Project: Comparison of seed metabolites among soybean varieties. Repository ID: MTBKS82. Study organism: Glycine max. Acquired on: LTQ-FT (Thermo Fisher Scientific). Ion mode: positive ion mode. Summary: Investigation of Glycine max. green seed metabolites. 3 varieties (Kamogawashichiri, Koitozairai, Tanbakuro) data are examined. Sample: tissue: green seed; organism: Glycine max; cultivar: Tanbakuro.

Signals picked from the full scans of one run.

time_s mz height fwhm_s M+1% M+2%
1781 1057.560 4.5e3 11 - -
1781 1119.694 2.7e3 130 - -
1781 378.016 2.6e3 69 - -
1781 1245.386 1.6e3 11 - -
1784 1118.598 1.1e3 113 - -
1787 611.288 1.1e3 38 - -
1787 810.483 7.0e2 51 - -
1789 959.461 3.6e3 14 - -
1789 959.555 3.2e3 11 - -
1789 266.232 2.1e3 77 - -
1789 960.499 1.5e3 11 - -
1789 378.050 1.2e3 97 - -
1789 559.352 1.0e3 14 - -
1789 380.012 8.2e2 25 - -
1792 941.511 3.0e3 11 - -
1792 812.418 1.0e3 16 - -
1795 304.643 1.1e3 33 - -
1795 625.291 1.1e3 49 - -
1795 405.448 7.9e2 25 - -
1797 1139.615 1.3e3 24 74 -
1797 1120.783 8.1e2 16 - -
1797 236.180 7.2e2 24 - -
1800 810.371 2.6e3 195 - -
1800 266.234 1.3e3 27 - -
1800 1124.712 1.2e3 30 - -
1803 376.032 1.9e3 180 - -
1803 304.641 1.3e3 130 - -
1803 198.185 9.7e2 19 - -
1803 1123.734 7.2e2 24 - -
1806 1073.476 3.0e3 11 67 -
1806 1074.403 1.5e3 11 - -
1806 1103.625 7.4e2 42 - -
1808 1045.636 3.4e3 13 79 -
1808 522.762 2.8e3 11 - -
1808 376.019 2.4e3 54 - -
1808 1045.674 1.9e3 16 - -
1811 522.772 2.3e3 11 - -
1811 610.213 8.8e2 13 - -
1811 189.015 7.7e2 32 - -
1813 610.298 1.0e3 95 - -
